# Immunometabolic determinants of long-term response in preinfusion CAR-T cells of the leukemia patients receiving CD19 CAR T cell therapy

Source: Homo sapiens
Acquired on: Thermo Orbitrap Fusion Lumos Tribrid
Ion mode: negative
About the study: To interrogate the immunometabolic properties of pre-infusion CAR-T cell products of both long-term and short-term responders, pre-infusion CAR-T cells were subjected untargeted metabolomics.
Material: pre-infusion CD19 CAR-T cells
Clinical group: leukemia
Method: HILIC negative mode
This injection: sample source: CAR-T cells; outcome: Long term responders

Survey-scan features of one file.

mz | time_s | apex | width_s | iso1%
122.036 | 701 | 6.4e4 | 5 | -
107.025 | 701 | 4.7e4 | 4 | -
101.036 | 701 | 2.9e4 | 71 | -
157.062 | 701 | 2.8e4 | 73 | -
95.025 | 702 | 2.8e5 | 16 | -
115.040 | 702 | 2.6e5 | 131 | -
122.025 | 702 | 1.7e5 | 44 | -
110.036 | 702 | 6.7e4 | 5 | -
124.052 | 702 | 6.4e4 | 5 | -
82.030 | 702 | 6.1e4 | 5 | -
107.036 | 702 | 5.4e4 | 5 | -
140.035 | 702 | 5.3e4 | 103 | -
151.051 | 702 | 5.3e4 | 72 | -
148.052 | 702 | 5.1e4 | 5 | -
118.041 | 702 | 5.0e4 | 7 | -
132.057 | 702 | 4.8e4 | 4 | -
121.041 | 702 | 3.9e4 | 5 | -
138.031 | 702 | 2.8e4 | 7 | -
92.975 | 702 | 2.6e4 | 89 | -
100.040 | 702 | 2.5e4 | 69 | -
220.887 | 702 | 2.5e4 | 8 | -
202.090 | 703 | 1.4e5 | 7 | -
202.061 | 703 | 6.6e4 | 8 | -
202.099 | 703 | 5.4e4 | 3 | -
336.888 | 703 | 4.2e4 | 4 | -
201.685 | 703 | 3.3e4 | 3 | -
298.932 | 703 | 2.5e4 | 4 | -
154.928 | 703 | 4.2e4 | 4 | -
119.947 | 703 | 3.8e4 | 4 | -
160.842 | 705 | 2.4e5 | 58 | -
162.839 | 705 | 2.4e5 | 28 | -
164.836 | 705 | 6.7e4 | 57 | -
202.058 | 707 | 3.7e4 | 5 | -
83.025 | 712 | 2.9e5 | 9 | -
202.064 | 712 | 9.4e4 | 4 | -
124.052 | 712 | 7.6e4 | 10 | -
120.057 | 712 | 7.4e4 | 11 | -
107.036 | 712 | 6.2e4 | 11 | -
132.057 | 712 | 6.1e4 | 8 | -
110.036 | 712 | 6.0e4 | 14 | -
130.041 | 712 | 6.0e4 | 7 | -
136.052 | 712 | 5.5e4 | 8 | -
122.036 | 712 | 5.5e4 | 7 | -
134.036 | 712 | 5.4e4 | 9 | -
148.052 | 712 | 5.2e4 | 8 | -
82.030 | 712 | 5.1e4 | 10 | -
107.025 | 712 | 4.1e4 | 7 | -
105.046 | 712 | 3.9e4 | 8 | -
150.067 | 712 | 3.6e4 | 14 | -
121.041 | 712 | 3.2e4 | 8 | -
82.041 | 712 | 2.7e4 | 13 | -
175.062 | 712 | 2.7e4 | 11 | -
138.067 | 712 | 2.5e4 | 12 | -
108.020 | 712 | 2.5e4 | 7 | -
124.041 | 712 | 1.6e5 | 35 | -
123.057 | 712 | 6.7e4 | 22 | -
95.025 | 713 | 2.3e5 | 42 | -
128.035 | 713 | 1.8e5 | 57 | -
163.063 | 713 | 3.1e4 | 8 | -
133.052 | 713 | 3.8e4 | 13 | -
147.020 | 715 | 3.0e4 | 45 | -
202.061 | 715 | 4.2e4 | 9 | -
134.052 | 716 | 2.5e4 | 16 | -
416.022 | 717 | 2.8e4 | 130 | -
202.090 | 720 | 1.3e5 | 19 | -
189.858 | 720 | 5.6e4 | 35 | -
243.006 | 720 | 6.6e4 | 72 | -
134.053 | 722 | 2.7e4 | 14 | -
174.947 | 723 | 9.6e4 | 24 | -
187.861 | 723 | 8.4e4 | 40 | -
334.873 | 725 | 3.3e4 | 19 | -
202.054 | 725 | 2.8e4 | 3 | -
255.822 | 737 | 3.2e4 | 97 | -
112.988 | 738 | 2.8e4 | 3 | -
202.055 | 739 | 4.2e4 | 7 | -
213.880 | 739 | 3.9e4 | 50 | -
254.906 | 739 | 2.8e4 | 149 | -
198.984 | 739 | 2.7e4 | 28 | -
202.089 | 739 | 1.6e5 | 15 | -
88.004 | 740 | 2.2e5 | 5 | -
181.947 | 741 | 5.4e4 | 37 | -
202.052 | 741 | 3.1e4 | 4 | -
202.061 | 742 | 9.1e4 | 7 | -
91.030 | 745 | 1.4e5 | 29 | -
202.056 | 746 | 3.0e4 | 5 | -
112.999 | 748 | 2.3e5 | 10 | -
112.989 | 750 | 3.8e4 | 6 | -
202.052 | 751 | 2.7e4 | 3 | -
314.873 | 751 | 3.0e4 | 30 | -
227.201 | 751 | 2.7e4 | 175 | -
202.099 | 752 | 4.9e4 | 2 | -
434.861 | 752 | 4.7e4 | 66 | -
112.999 | 754 | 2.1e5 | 2 | -
202.474 | 755 | 3.2e4 | 14 | -
202.089 | 759 | 1.8e5 | 21 | -
112.999 | 761 | 2.4e5 | 12 | -
111.020 | 762 | 2.6e5 | 15 | -
202.061 | 764 | 8.1e4 | 12 | -
202.064 | 766 | 1.9e5 | 33 | -
202.058 | 767 | 9.8e4 | 5 | -
201.352 | 767 | 2.7e4 | 8 | -
202.809 | 767 | 2.6e4 | 4 | -
112.999 | 770 | 2.3e5 | 10 | -
202.090 | 773 | 2.1e5 | 12 | -
112.989 | 776 | 6.6e4 | 10 | -
116.934 | 777 | 2.5e4 | 8 | -
202.058 | 779 | 9.7e4 | 10 | -
167.837 | 780 | 3.4e4 | 67 | -
106.041 | 781 | 2.7e4 | 4 | -
201.685 | 782 | 4.4e4 | 35 | -
202.048 | 783 | 3.0e4 | 7 | -
112.999 | 783 | 2.2e5 | 8 | -
202.055 | 784 | 4.0e4 | 7 | -
202.039 | 785 | 2.5e4 | 3 | -
202.089 | 790 | 2.0e5 | 12 | -
257.819 | 791 | 3.5e4 | 95 | -
202.109 | 791 | 2.8e4 | 9 | -
202.106 | 794 | 3.0e4 | 6 | -
202.045 | 795 | 3.3e4 | 10 | -
202.037 | 796 | 2.6e4 | 5 | -
116.934 | 796 | 3.8e4 | 14 | -
201.684 | 797 | 4.8e4 | 9 | -
112.989 | 798 | 8.1e4 | 14 | -
116.934 | 799 | 3.8e4 | 4 | -
178.292 | 801 | 2.5e4 | 6 | -
112.999 | 803 | 2.4e5 | 67 | -
202.050 | 803 | 4.3e4 | 8 | -
169.834 | 804 | 3.6e4 | 76 | -
296.981 | 804 | 2.8e4 | 4 | -
202.064 | 805 | 2.5e5 | 37 | -
201.685 | 806 | 4.5e4 | 13 | -
85.006 | 809 | 2.6e4 | 4 | -
202.050 | 812 | 5.7e4 | 9 | -
116.934 | 815 | 3.9e4 | 14 | -
112.981 | 815 | 3.1e4 | 4 | -
112.989 | 819 | 1.0e5 | 5 | -
329.152 | 820 | 2.6e4 | 97 | -
202.099 | 821 | 7.5e4 | 8 | -
112.988 | 821 | 9.0e4 | 5 | -
103.957 | 824 | 2.6e4 | 73 | -
202.054 | 824 | 6.3e4 | 17 | -
202.049 | 824 | 4.2e4 | 6 | -
202.475 | 825 | 4.8e4 | 18 | -
112.981 | 825 | 3.6e4 | 4 | -
116.934 | 827 | 4.5e4 | 13 | -
155.009 | 827 | 3.0e4 | 9 | -
202.090 | 828 | 2.7e5 | 6 | -
112.988 | 828 | 1.1e5 | 4 | -
202.093 | 830 | 1.6e5 | 24 | -
112.989 | 830 | 1.0e5 | 11 | -
115.040 | 831 | 2.2e5 | 80 | -
202.099 | 831 | 7.4e4 | 5 | -
201.686 | 831 | 5.0e4 | 28 | -
202.061 | 831 | 1.4e5 | 22 | -
202.054 | 831 | 6.7e4 | 10 | -
287.978 | 832 | 2.8e4 | 6 | -
201.352 | 834 | 2.8e4 | 13 | -
202.809 | 834 | 2.7e4 | 9 | -
202.090 | 834 | 2.7e5 | 4 | -
202.109 | 835 | 3.9e4 | 4 | -
178.291 | 835 | 2.8e4 | 13 | -
116.934 | 836 | 4.5e4 | 11 | -
112.989 | 837 | 1.0e5 | 8 | -
202.089 | 837 | 2.2e5 | 10 | -
202.058 | 840 | 8.7e4 | 6 | -
112.981 | 841 | 3.7e4 | 14 | -
201.352 | 841 | 2.9e4 | 7 | -
202.810 | 841 | 2.5e4 | 6 | -
202.090 | 845 | 2.8e5 | 5 | -
113.994 | 847 | 4.4e4 | 8 | -
161.936 | 847 | 2.7e4 | 51 | -
201.683 | 847 | 5.8e4 | 37 | -
116.934 | 848 | 4.1e4 | 6 | -
202.058 | 848 | 9.2e4 | 4 | -
217.011 | 849 | 2.5e4 | 13 | -
182.009 | 849 | 2.5e4 | 37 | -
202.052 | 850 | 4.1e4 | 10 | -
115.040 | 853 | 2.0e5 | 4 | -
125.900 | 853 | 5.5e4 | 106 | -
129.019 | 854 | 2.1e5 | 39 | -
296.981 | 854 | 2.9e4 | 14 | -
113.994 | 854 | 6.6e4 | 5 | -
202.056 | 856 | 1.1e5 | 5 | -
201.687 | 856 | 6.2e4 | 4 | -
178.292 | 856 | 3.7e4 | 9 | -
202.474 | 857 | 6.4e4 | 31 | -
115.040 | 858 | 2.2e5 | 19 | -
202.064 | 859 | 2.8e5 | 22 | -
202.061 | 859 | 2.2e5 | 7 | -
312.908 | 859 | 2.8e4 | 36 | -
357.192 | 859 | 2.7e4 | 3 | -
125.061 | 860 | 2.6e4 | 28 | -
202.090 | 861 | 2.9e5 | 6 | -
288.002 | 861 | 3.3e4 | 3 | -
155.005 | 861 | 2.5e4 | 3 | -
112.989 | 862 | 1.0e5 | 3 | -
155.009 | 862 | 2.8e4 | 18 | -
287.978 | 864 | 4.1e4 | 7 | -
112.981 | 864 | 3.8e4 | 4 | -
202.809 | 864 | 3.2e4 | 13 | -
